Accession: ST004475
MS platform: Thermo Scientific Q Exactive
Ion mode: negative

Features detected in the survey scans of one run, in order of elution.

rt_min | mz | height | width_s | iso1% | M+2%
9.35 | 266.900 | 1.7e5 | 4 | - | -
9.35 | 264.942 | 1.6e5 | 3 | - | -
9.35 | 338.066 | 1.3e5 | 6 | - | -
9.35 | 269.910 | 9.3e4 | 4 | - | -
9.35 | 287.921 | 8.6e4 | 5 | - | -
9.35 | 267.952 | 6.3e4 | 4 | - | -
9.35 | 355.978 | 5.1e4 | 4 | - | -
9.35 | 434.864 | 4.4e4 | 8 | - | -
9.35 | 496.108 | 3.4e4 | 9 | - | -
9.35 | 160.893 | 3.2e4 | 19 | - | -
9.36 | 282.953 | 1.9e5 | 4 | - | -
9.36 | 285.963 | 7.7e4 | 4 | - | -
9.36 | 158.916 | 7.1e4 | 4 | - | -
9.36 | 194.927 | 6.4e4 | 6 | - | -
9.36 | 163.025 | 4.8e4 | 7 | - | -
9.36 | 370.978 | 4.7e4 | 6 | - | -
9.36 | 373.989 | 3.9e4 | 6 | - | -
9.37 | 296.982 | 2.8e5 | 12 | - | -
9.37 | 174.988 | 9.9e4 | 13 | - | -
9.37 | 264.952 | 8.0e4 | 9 | - | -
9.37 | 523.998 | 7.3e4 | 8 | - | -
9.37 | 352.968 | 5.8e4 | 4 | - | -
9.37 | 138.971 | 5.8e4 | 66 | - | -
9.37 | 212.978 | 4.7e4 | 8 | - | -
9.37 | 198.017 | 3.3e4 | 10 | - | -
9.38 | 295.986 | 6.9e4 | 15 | - | -
9.38 | 384.998 | 4.4e4 | 5 | - | -
9.38 | 432.558 | 4.0e4 | 2 | - | -
9.38 | 378.887 | 3.9e4 | 6 | - | -
9.38 | 98.964 | 3.7e4 | 18 | - | -
9.39 | 282.962 | 3.4e5 | 8 | - | -
9.39 | 292.915 | 7.9e4 | 4 | - | -
9.39 | 210.992 | 6.5e4 | 11 | - | -
9.39 | 267.962 | 3.9e4 | 7 | - | -
9.39 | 209.030 | 3.4e4 | 15 | - | -
9.39 | 285.972 | 1.5e5 | 9 | - | -
9.39 | 410.563 | 1.1e5 | 6 | 35 | -
9.39 | 380.939 | 8.3e4 | 9 | - | -
9.39 | 290.948 | 6.8e4 | 8 | - | -
9.39 | 219.012 | 6.0e4 | 12 | - | -
9.40 | 186.965 | 7.5e4 | 10 | - | -
9.40 | 362.051 | 7.1e4 | 8 | - | -
9.40 | 97.976 | 4.8e4 | 6 | - | -
9.40 | 289.033 | 4.6e4 | 8 | - | -
9.40 | 118.999 | 4.3e4 | 8 | - | -
9.41 | 98.956 | 2.0e5 | 22 | - | -
9.41 | 175.946 | 7.0e4 | 16 | - | -
9.41 | 116.983 | 6.6e4 | 14 | - | -
9.41 | 296.056 | 4.5e4 | 10 | - | -
9.41 | 300.909 | 4.1e4 | 16 | - | -
9.41 | 177.940 | 3.9e4 | 8 | - | -
9.41 | 293.046 | 3.8e4 | 6 | - | -
9.41 | 180.033 | 3.7e4 | 7 | - | -
9.41 | 122.966 | 3.5e4 | 16 | - | -
9.42 | 488.877 | 3.0e5 | 12 | - | -
9.42 | 510.859 | 1.9e5 | 15 | - | -
9.42 | 496.863 | 1.1e5 | 12 | - | -
9.42 | 610.800 | 9.6e4 | 12 | - | -
9.42 | 500.972 | 6.3e4 | 8 | - | -
9.42 | 458.853 | 4.8e4 | 24 | - | -
9.42 | 383.949 | 4.8e4 | 8 | - | -
9.42 | 291.040 | 4.6e4 | 5 | - | -
9.42 | 220.943 | 4.4e4 | 19 | - | -
9.43 | 334.880 | 1.8e5 | 21 | - | -
9.43 | 512.822 | 1.6e5 | 12 | - | -
9.43 | 265.042 | 1.2e5 | 9 | - | -
9.43 | 414.846 | 1.1e5 | 13 | - | -
9.43 | 138.980 | 7.5e4 | 16 | - | -
9.43 | 392.905 | 4.4e4 | 3 | - | -
9.44 | 140.977 | 2.0e5 | 20 | - | -
9.44 | 202.932 | 9.5e4 | 15 | - | -
9.44 | 198.983 | 6.7e4 | 12 | - | -
9.44 | 278.950 | 6.3e4 | 8 | - | -
9.44 | 148.906 | 6.3e4 | 12 | - | -
9.44 | 190.936 | 5.3e4 | 8 | - | -
9.44 | 296.895 | 4.5e4 | 5 | - | -
9.44 | 684.830 | 3.8e4 | 9 | - | -
9.44 | 330.879 | 3.4e4 | 12 | - | -
9.44 | 363.020 | 3.3e4 | 5 | - | -
9.45 | 586.854 | 1.4e5 | 10 | - | -
9.45 | 608.836 | 9.5e4 | 15 | - | -
9.45 | 397.890 | 3.9e4 | 15 | - | -
9.46 | 398.886 | 1.5e5 | 13 | - | -
9.46 | 644.907 | 6.3e4 | 12 | - | -
9.46 | 262.032 | 4.8e4 | 10 | - | -
9.46 | 280.910 | 4.8e4 | 31 | - | -
9.46 | 706.812 | 4.2e4 | 14 | - | -
9.46 | 130.059 | 4.0e4 | 4 | - | -
9.46 | 312.172 | 3.9e4 | 10 | - | -
9.46 | 196.983 | 3.8e4 | 6 | - | -
9.46 | 326.188 | 3.8e4 | 3 | - | -
9.46 | 742.883 | 3.6e4 | 12 | - | -
9.47 | 196.951 | 3.0e5 | 15 | - | -
9.47 | 178.940 | 1.5e5 | 10 | - | -
9.47 | 293.958 | 4.3e4 | 10 | - | -
9.48 | 194.860 | 2.0e5 | 12 | - | -
9.48 | 232.902 | 5.8e4 | 13 | - | -
9.48 | 97.959 | 4.6e4 | 18 | - | -
9.48 | 132.946 | 4.0e4 | 16 | - | -
9.49 | 106.041 | 2.2e5 | 2 | - | -
9.49 | 195.951 | 5.9e4 | 12 | - | -
9.49 | 97.976 | 3.5e4 | 9 | - | -
9.50 | 176.861 | 1.1e5 | 9 | - | -
9.50 | 425.081 | 5.3e4 | 9 | - | -
9.50 | 409.145 | 4.2e4 | 15 | - | -
9.51 | 96.938 | 2.2e5 | 2 | - | -
9.51 | 195.034 | 1.7e5 | 10 | - | -
9.51 | 141.071 | 1.3e5 | 3 | - | -
9.51 | 177.012 | 9.8e4 | 12 | - | -
9.51 | 287.921 | 5.3e4 | 12 | - | -
9.51 | 378.886 | 4.2e4 | 9 | - | -
9.51 | 225.004 | 3.2e4 | 31 | - | -
9.52 | 139.980 | 4.7e4 | 16 | - | -
9.53 | 140.964 | 1.6e5 | 13 | - | -
9.53 | 423.161 | 3.3e4 | 34 | - | -
9.54 | 297.153 | 9.9e4 | 83 | - | -
9.54 | 180.900 | 5.5e4 | 11 | - | -
9.54 | 83.001 | 3.9e4 | 14 | - | -
9.54 | 532.841 | 3.9e4 | 31 | - | -
9.54 | 196.933 | 3.5e4 | 7 | - | -
9.54 | 180.883 | 3.4e4 | 14 | - | -
9.55 | 194.858 | 1.1e5 | 6 | - | -
9.55 | 177.010 | 6.3e4 | 4 | - | -
9.55 | 289.115 | 4.8e4 | 8 | - | -
9.56 | 236.903 | 9.8e4 | 43 | - | -
9.56 | 294.872 | 9.6e4 | 9 | - | -
9.57 | 99.926 | 2.1e5 | 5 | - | -
9.57 | 141.070 | 9.5e4 | 5 | - | -
9.57 | 266.900 | 5.8e4 | 13 | - | -
9.57 | 432.856 | 4.0e4 | 16 | - | -
9.57 | 269.910 | 4.0e4 | 5 | - | -
9.58 | 198.893 | 3.3e5 | 12 | - | -
9.58 | 179.884 | 1.5e5 | 12 | - | -
9.58 | 176.890 | 6.7e4 | 13 | - | -
9.58 | 118.927 | 6.5e4 | 6 | - | -
9.58 | 226.830 | 4.9e4 | 11 | - | -
9.58 | 354.839 | 4.0e4 | 13 | - | -
9.58 | 156.944 | 3.5e4 | 16 | - | -
9.59 | 136.892 | 1.2e5 | 12 | - | -
9.59 | 114.934 | 1.1e5 | 15 | - | -
9.59 | 156.999 | 8.7e4 | 99 | - | -
9.59 | 96.980 | 7.6e4 | 12 | - | -
9.60 | 211.001 | 5.9e4 | 8 | - | -
9.60 | 174.934 | 5.8e4 | 12 | - | -
9.60 | 124.040 | 3.6e4 | 5 | - | -
9.60 | 276.852 | 3.5e4 | 8 | - | -
9.61 | 115.921 | 8.8e4 | 14 | - | -
9.61 | 135.895 | 4.1e4 | 12 | - | -
9.61 | 294.862 | 3.5e4 | 8 | - | -
9.62 | 134.895 | 3.6e5 | 12 | - | -
9.62 | 196.984 | 1.2e5 | 10 | - | -
9.62 | 161.936 | 4.0e4 | 12 | - | -
9.63 | 196.886 | 1.7e5 | 8 | - | -
9.63 | 141.071 | 1.7e5 | 9 | - | -
9.63 | 159.939 | 1.4e5 | 15 | - | -
9.63 | 161.914 | 5.3e4 | 14 | - | -
9.63 | 604.069 | 4.6e4 | 6 | - | -
9.63 | 294.826 | 4.3e4 | 8 | - | -
9.63 | 216.854 | 4.2e4 | 9 | - | -
9.63 | 132.924 | 3.3e4 | 10 | - | -
9.64 | 160.935 | 3.2e5 | 16 | - | -
9.64 | 117.929 | 2.5e5 | 14 | - | -
9.64 | 143.916 | 6.7e4 | 24 | - | -
9.65 | 194.927 | 6.5e4 | 9 | - | -
9.67 | 78.936 | 3.2e5 | 2 | - | -
9.67 | 363.020 | 4.5e4 | 10 | - | -
9.67 | 300.001 | 3.7e4 | 7 | - | -
9.68 | 265.042 | 3.2e5 | 8 | - | -
9.68 | 140.963 | 1.7e5 | 10 | - | -
9.68 | 113.025 | 1.5e5 | 11 | - | -
9.68 | 585.047 | 1.2e5 | 5 | - | -
9.68 | 175.025 | 9.6e4 | 6 | - | -
9.68 | 274.872 | 8.2e4 | 22 | - | -
9.68 | 356.999 | 4.5e4 | 8 | - | -
9.68 | 601.008 | 4.1e4 | 5 | - | -
9.69 | 262.032 | 1.1e5 | 8 | - | -
9.69 | 323.029 | 4.9e4 | 6 | - | -
9.70 | 78.981 | 2.4e5 | 5 | - | -
9.70 | 78.936 | 2.4e5 | 6 | - | -
9.70 | 259.022 | 2.4e5 | 8 | 16 | -
9.71 | 158.925 | 3.0e5 | 10 | - | -
9.71 | 264.039 | 3.2e4 | 7 | - | -
9.72 | 254.959 | 1.0e5 | 37 | - | -
9.74 | 252.491 | 3.6e5 | 8 | - | -
9.74 | 603.965 | 3.4e5 | 8 | - | -
9.74 | 263.475 | 1.9e5 | 8 | - | -
9.74 | 293.486 | 1.0e5 | 8 | 20 | -
9.74 | 312.464 | 8.1e4 | 8 | - | -
9.74 | 505.622 | 5.7e4 | 11 | - | -
9.74 | 352.890 | 3.5e4 | 24 | - | -
9.74 | 264.474 | 3.5e4 | 7 | - | -
9.75 | 527.970 | 2.3e5 | 10 | 11 | -
9.75 | 625.947 | 1.1e5 | 10 | - | -
9.75 | 587.978 | 7.5e4 | 9 | - | -
9.75 | 701.942 | 6.9e4 | 8 | - | -
9.75 | 505.629 | 4.6e4 | 4 | - | -
9.75 | 252.992 | 4.1e4 | 6 | - | -
9.76 | 723.924 | 4.7e4 | 8 | - | -
9.76 | 301.475 | 4.4e4 | 7 | - | -
9.76 | 165.040 | 3.7e4 | 5 | - | -
